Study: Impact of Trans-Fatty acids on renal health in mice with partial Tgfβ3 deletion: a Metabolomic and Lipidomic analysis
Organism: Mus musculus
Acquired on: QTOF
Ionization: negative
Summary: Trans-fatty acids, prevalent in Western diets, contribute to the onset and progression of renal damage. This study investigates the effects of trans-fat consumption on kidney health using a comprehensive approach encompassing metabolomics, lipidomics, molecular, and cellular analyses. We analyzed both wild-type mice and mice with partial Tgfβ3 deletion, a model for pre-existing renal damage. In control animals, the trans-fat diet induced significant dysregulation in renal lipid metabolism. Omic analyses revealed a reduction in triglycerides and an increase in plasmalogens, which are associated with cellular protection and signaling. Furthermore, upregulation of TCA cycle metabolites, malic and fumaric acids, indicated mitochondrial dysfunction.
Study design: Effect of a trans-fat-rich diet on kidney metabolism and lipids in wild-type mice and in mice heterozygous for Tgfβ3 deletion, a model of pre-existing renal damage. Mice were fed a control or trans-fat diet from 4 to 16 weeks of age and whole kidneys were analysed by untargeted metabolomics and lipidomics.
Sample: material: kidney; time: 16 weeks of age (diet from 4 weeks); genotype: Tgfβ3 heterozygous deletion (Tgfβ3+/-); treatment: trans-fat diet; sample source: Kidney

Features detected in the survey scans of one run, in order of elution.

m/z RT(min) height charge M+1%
439.893 22.59 8.9e2 - -
526.975 22.59 8.5e2 - -
158.939 22.59 8.5e2 - -
208.984 22.61 2.0e3 - -
318.980 22.61 1.4e3 - -
460.985 22.61 1.3e3 - -
676.966 22.61 1.2e3 - -
1138.920 22.61 8.3e2 - -
120.991 22.63 1.2e3 - -
270.982 22.63 1.2e3 - -
596.977 22.63 1.1e3 - -
324.993 22.63 1.0e3 - -
172.870 22.63 9.6e2 - -
217.952 22.64 8.6e2 - -
790.957 22.66 1.9e3 - -
560.977 22.66 1.7e3 - -
740.961 22.66 1.7e3 - -
462.971 22.66 1.5e3 - -
854.968 22.66 1.4e3 - -
304.984 22.66 1.4e3 - -
330.894 22.66 9.5e2 - -
940.947 22.68 1.7e3 - -
129.867 22.68 8.8e2 - -
856.954 22.68 8.7e2 - -
528.972 22.69 1.7e3 - -
474.978 22.69 1.5e3 - -
746.964 22.69 1.5e3 - -
290.935 22.69 9.6e2 - -
678.961 22.71 1.2e3 - -
612.959 22.73 2.6e3 - -
404.981 22.73 1.2e3 - -
1074.929 22.73 1.0e3 - -
147.011 22.73 9.9e2 - -
222.950 22.73 9.3e2 - -
344.979 22.74 2.4e3 - -
258.981 22.74 1.9e3 - -
154.992 22.74 1.6e3 - -
674.958 22.74 1.5e3 - -
574.969 22.74 1.4e3 - -
696.968 22.74 1.4e3 - -
372.975 22.74 1.4e3 - -
704.977 22.74 1.2e3 - -
266.151 22.74 9.1e2 - -
181.992 22.76 1.8e3 - -
545.970 22.76 1.7e3 - -
578.968 22.76 1.5e3 - -
270.981 22.76 1.3e3 - -
556.970 22.76 8.8e2 - -
550.972 22.78 2.6e3 - -
135.902 22.78 2.2e3 - -
794.621 22.78 2.1e3 1 63
135.911 22.78 1.5e3 - -
576.973 22.78 1.3e3 - -
203.940 22.78 1.1e3 - -
734.826 22.78 9.2e2 - -
454.976 22.78 9.1e2 - -
512.967 22.79 2.2e3 - -
812.943 22.79 2.0e3 - -
94.981 22.79 1.8e3 - -
796.960 22.79 1.5e3 - -
354.980 22.79 1.1e3 - -
233.028 22.79 1.1e3 - -
158.938 22.79 1.0e3 - -
157.931 22.79 9.6e2 - -
592.964 22.81 2.7e3 - -
500.976 22.81 1.9e3 - -
424.984 22.81 1.2e3 - -
306.860 22.81 9.3e2 - -
946.949 22.81 8.3e2 - -
218.985 22.83 2.4e3 - -
772.948 22.83 2.0e3 - -
774.950 22.83 1.7e3 - -
412.975 22.83 1.3e3 - -
188.933 22.83 1.1e3 - -
656.964 22.83 1.0e3 - -
104.957 22.83 9.4e2 - -
144.923 22.83 8.8e2 - -
762.947 22.84 2.2e3 - -
202.940 22.84 1.7e3 - -
626.969 22.84 1.3e3 - -
778.955 22.84 1.2e3 - -
263.868 22.84 1.2e3 - -
330.897 22.84 1.2e3 - -
324.991 22.84 9.5e2 - -
672.955 22.86 2.0e3 - -
622.959 22.86 1.8e3 - -
624.963 22.86 1.5e3 - -
152.902 22.86 1.1e3 - -
562.963 22.88 2.5e3 - -
712.952 22.88 2.5e3 - -
524.974 22.88 1.7e3 - -
754.974 22.88 1.5e3 - -
95.953 22.88 9.6e2 - -
379.156 22.88 8.6e2 - -
722.952 22.89 1.9e3 - -
572.962 22.89 1.9e3 - -
236.977 22.89 1.2e3 - -
495.972 22.89 1.2e3 - -
710.967 22.89 1.0e3 - -
340.984 22.89 9.6e2 - -
297.901 22.89 9.1e2 - -
662.956 22.91 2.3e3 - -
522.967 22.91 1.8e3 - -
756.957 22.91 1.1e3 - -
540.973 22.91 1.1e3 - -
236.930 22.91 9.9e2 - -
1004.958 22.91 8.7e2 - -
117.936 22.91 8.5e2 - -
229.916 22.93 9.1e2 - -
131.968 22.93 9.0e2 - -
130.888 22.93 8.8e2 - -
428.977 22.94 2.2e3 - -
642.961 22.94 2.1e3 - -
93.035 22.94 1.7e3 - -
806.973 22.94 1.1e3 - -
437.814 22.94 8.6e2 - -
726.964 22.96 1.4e3 - -
308.980 22.96 1.0e3 - -
191.931 22.96 8.4e2 - -
846.957 22.98 1.3e3 - -
148.917 22.98 9.3e2 - -
702.965 22.98 8.4e2 - -
378.981 22.99 2.8e3 - -
268.983 23.01 1.6e3 - -
310.962 23.01 1.0e3 - -
340.204 23.01 8.8e2 - -
362.946 23.03 1.7e3 - -
724.954 23.03 1.6e3 - -
202.943 23.03 1.3e3 - -
324.886 23.03 1.2e3 - -
822.945 23.04 1.9e3 - -
264.999 23.04 1.8e3 - -
706.961 23.04 1.1e3 - -
117.936 23.04 9.4e2 - -
366.905 23.04 9.0e2 - -
472.968 23.06 1.9e3 - -
173.871 23.06 1.9e3 - -
180.899 23.06 1.7e3 - -
422.971 23.06 1.6e3 - -
1012.928 23.06 1.2e3 - -
802.958 23.06 1.0e3 - -
147.011 23.06 8.7e2 - -
296.990 23.08 1.9e3 - -
229.916 23.09 1.3e3 - -
640.967 23.11 1.4e3 - -
143.936 23.11 9.9e2 - -
308.908 23.11 8.6e2 - -
135.903 23.13 2.6e3 - -
692.958 23.13 1.7e3 - -
265.971 23.13 1.1e3 - -
305.916 23.13 9.4e2 - -
139.006 23.13 9.2e2 - -
355.028 23.13 9.0e2 - -
295.989 23.13 8.9e2 - -
225.898 23.13 8.3e2 - -
178.993 23.14 1.1e3 - -
890.950 23.16 1.8e3 - -
254.931 23.16 1.2e3 - -
728.959 23.16 1.2e3 - -
131.951 23.18 2.5e3 - -
322.977 23.19 1.2e3 - -
172.868 23.19 1.1e3 - -
104.957 23.19 1.0e3 - -
374.955 23.19 9.6e2 - -
139.891 23.19 9.0e2 - -
1165.984 23.19 8.4e2 - -
322.890 23.21 1.5e3 - -
398.885 23.21 1.2e3 - -
137.900 23.21 8.3e2 - -
158.000 23.23 9.2e2 - -
217.952 23.23 9.1e2 - -
99.945 23.24 1.6e3 - -
92.903 23.24 8.6e2 - -
160.976 23.26 2.3e3 - -
371.901 23.26 1.1e3 - -
447.974 23.26 9.8e2 - -
592.837 23.26 9.6e2 - -
256.894 23.28 9.1e2 - -
828.952 23.29 1.0e3 - -
263.869 23.31 1.0e3 - -
203.954 23.31 9.6e2 - -
188.933 23.33 1.2e3 - -
143.937 23.33 1.1e3 - -
236.977 23.33 9.1e2 - -
144.922 23.33 8.8e2 - -
129.867 23.33 8.5e2 - -
411.880 23.33 8.4e2 - -
174.908 23.33 8.3e2 - -
200.986 23.34 1.3e3 - -
89.025 23.34 1.0e3 - -
1004.959 23.34 9.4e2 - -
322.890 23.36 1.3e3 - -
306.860 23.36 1.1e3 - -
185.925 23.36 8.5e2 - -
306.916 23.38 1.2e3 - -
222.950 23.38 1.0e3 - -
262.860 23.39 1.7e3 - -
180.900 23.41 1.9e3 - -
856.952 23.43 9.3e2 - -
162.839 23.43 8.7e2 - -
1024.940 23.44 9.6e2 - -
219.967 23.44 9.2e2 - -
117.936 23.44 8.9e2 - -
203.954 23.44 8.5e2 - -
1324.198 23.46 8.6e2 - -
178.976 23.48 9.1e2 - -
355.029 23.48 8.4e2 - -
157.931 23.51 1.1e3 - -
374.956 23.51 9.7e2 - -
272.959 23.51 8.6e2 - -
204.956 23.56 1.4e3 - -
308.909 23.56 8.9e2 - -
322.892 23.58 1.3e3 - -
1138.920 23.58 8.6e2 - -
160.988 23.59 3.0e3 - -
179.903 23.59 8.5e2 - -
95.953 23.61 1.0e3 - -
291.885 23.61 9.9e2 - -
118.943 23.63 9.8e2 - -
270.980 23.63 8.4e2 - -
680.057 23.63 8.4e2 - -
734.825 23.64 8.9e2 - -
57.962 23.66 1.6e3 - -
180.914 23.66 1.3e3 - -
233.931 23.68 8.7e2 - -
246.936 23.68 8.7e2 - -
806.974 23.69 1.1e3 - -
160.988 23.71 2.7e3 - -
184.919 23.73 8.3e2 - -
225.898 23.74 9.6e2 - -
118.943 23.76 8.4e2 - -
135.911 23.78 1.6e3 - -
507.875 23.78 8.8e2 - -
104.956 23.79 1.1e3 - -
306.914 23.79 1.1e3 - -
99.945 23.81 1.4e3 - -
335.863 23.81 8.9e2 - -
303.913 23.83 1.2e3 - -
158.939 23.83 8.7e2 - -
144.923 23.84 8.8e2 - -
437.814 23.84 8.5e2 - -
152.900 23.86 1.1e3 - -
134.959 23.86 8.8e2 - -
1046.942 23.88 8.8e2 - -
310.961 23.88 8.7e2 - -
640.967 23.89 9.2e2 - -
178.993 23.89 9.0e2 - -
592.837 23.91 1.0e3 - -
392.882 23.91 8.5e2 - -
160.977 23.93 2.4e3 - -
430.929 23.93 8.9e2 - -
151.896 23.94 1.2e3 - -
299.934 23.96 1.0e3 - -
322.890 23.98 1.2e3 - -
294.991 23.99 1.3e3 - -
165.938 24.03 1.0e3 - -
172.868 24.04 1.0e3 - -
104.996 24.04 9.6e2 - -
859.691 24.04 8.7e2 - -
157.931 24.06 9.4e2 - -
118.980 24.08 1.5e3 - -
270.980 24.08 9.1e2 - -
257.919 24.09 1.8e3 - -
384.864 24.11 8.6e2 - -
374.987 24.11 8.4e2 - -
1145.928 24.13 8.6e2 - -
324.887 24.14 1.2e3 - -
173.910 24.14 8.8e2 - -
1024.935 24.14 8.6e2 - -
138.907 24.16 1.2e3 - -
297.901 24.18 9.3e2 - -
322.890 24.21 1.2e3 - -
148.917 24.21 1.0e3 - -
136.894 24.21 9.6e2 - -
728.809 24.21 9.2e2 - -
92.903 24.21 8.7e2 - -
204.941 24.23 2.5e3 - -
397.228 24.23 8.9e2 - -
97.947 24.23 8.8e2 - -
240.062 24.23 8.5e2 - -
376.927 24.24 8.8e2 - -
1054.955 24.26 8.4e2 - -
199.899 24.29 8.5e2 - -
129.880 24.31 1.4e3 - -
225.897 24.31 9.6e2 - -
130.888 24.31 8.7e2 - -
1012.930 24.31 8.5e2 - -
188.933 24.33 1.0e3 - -
260.915 24.34 9.0e2 - -
892.945 24.34 8.9e2 - -
306.916 24.36 1.4e3 - -
191.931 24.36 8.4e2 - -
178.992 24.38 9.3e2 - -
174.908 24.38 9.1e2 - -
113.989 24.38 8.9e2 - -
213.915 24.38 8.7e2 - -
143.937 24.39 1.1e3 - -
174.997 24.41 1.1e3 - -
272.959 24.41 1.0e3 - -
324.885 24.43 1.4e3 - -
119.946 24.43 8.6e2 - -
160.976 24.46 2.5e3 - -
227.968 24.46 1.1e3 - -
185.925 24.46 9.5e2 - -
179.902 24.46 9.3e2 - -
158.939 24.46 9.3e2 - -
1051.941 24.46 9.2e2 - -
188.947 24.48 1.4e3 - -
1024.947 24.48 1.0e3 - -
266.151 24.48 1.0e3 - -
123.878 24.48 9.7e2 - -
976.945 24.48 8.4e2 - -
204.956 24.49 1.2e3 - -
116.986 24.51 1.6e3 - -
1012.931 24.51 1.0e3 - -
147.011 24.51 9.3e2 - -
203.941 24.56 1.3e3 - -
270.980 24.56 9.2e2 - -
200.986 24.56 8.8e2 - -
411.880 24.58 9.4e2 - -
640.965 24.58 8.9e2 - -
1050.939 24.58 8.6e2 - -
1144.925 24.59 2.9e3 - -
92.903 24.61 1.2e3 - -
207.920 24.61 9.4e2 - -
117.936 24.63 8.6e2 - -
118.943 24.63 8.3e2 - -
294.990 24.64 1.6e3 - -
225.898 24.64 9.5e2 - -
174.908 24.68 9.6e2 - -
219.966 24.69 9.8e2 - -
328.955 24.69 9.7e2 - -
170.871 24.71 9.7e2 - -
290.935 24.73 1.2e3 - -
370.002 24.73 9.0e2 - -
606.037 24.74 8.7e2 - -
263.868 24.76 1.3e3 - -
229.916 24.78 1.1e3 - -
143.938 24.78 9.1e2 - -
293.987 24.78 8.7e2 - -
200.986 24.78 8.6e2 - -
96.939 24.81 9.1e2 - -
265.970 24.81 8.5e2 - -
924.941 24.83 1.3e3 - -
374.986 24.83 8.5e2 - -
424.910 24.84 8.4e2 - -
188.947 24.88 1.5e3 - -
1050.938 24.88 8.5e2 - -
492.897 24.88 8.4e2 - -
163.926 24.89 1.5e3 - -
246.937 24.89 9.4e2 - -
1024.931 24.89 9.0e2 - -
324.887 24.91 1.3e3 - -
104.996 24.91 9.7e2 - -
163.978 24.91 8.5e2 - -
398.885 24.93 1.4e3 - -
186.980 24.93 9.6e2 - -
104.956 24.94 1.1e3 - -
308.908 24.94 9.3e2 - -
327.185 24.94 8.9e2 - -
180.906 24.96 2.0e3 - -
356.923 24.96 8.9e2 - -
610.972 24.96 8.6e2 - -
160.977 24.98 2.6e3 - -
172.868 24.98 9.8e2 - -
188.942 24.99 1.2e3 - -
173.909 24.99 8.6e2 - -
291.884 24.99 8.4e2 - -
254.932 25.01 1.4e3 - -
294.988 25.03 1.3e3 - -
375.950 25.03 1.0e3 - -
228.964 25.03 9.3e2 - -
236.929 25.03 9.3e2 - -
227.967 25.03 8.6e2 - -
263.869 25.04 8.7e2 - -
322.890 25.06 1.3e3 - -
134.960 25.06 1.2e3 - -
424.983 25.06 1.0e3 - -
262.912 25.06 8.8e2 - -
606.038 25.06 8.3e2 - -
143.938 25.08 1.1e3 - -
328.956 25.08 1.0e3 - -
646.971 25.09 1.0e3 - -
532.017 25.09 9.6e2 - -
118.943 25.11 1.0e3 - -
299.934 25.13 1.0e3 - -
147.011 25.13 9.5e2 - -
179.902 25.16 8.4e2 - -
269.131 25.18 1.3e3 - -
712.836 25.18 1.1e3 - -
130.888 25.18 9.1e2 - -
952.948 25.18 8.4e2 - -
862.939 25.19 1.9e3 - -
145.896 25.19 1.6e3 - -
962.933 25.19 1.3e3 - -
188.943 25.19 1.0e3 - -
92.902 25.19 9.4e2 - -
327.184 25.19 9.4e2 - -
290.936 25.19 9.2e2 - -
1080.930 25.19 9.2e2 - -
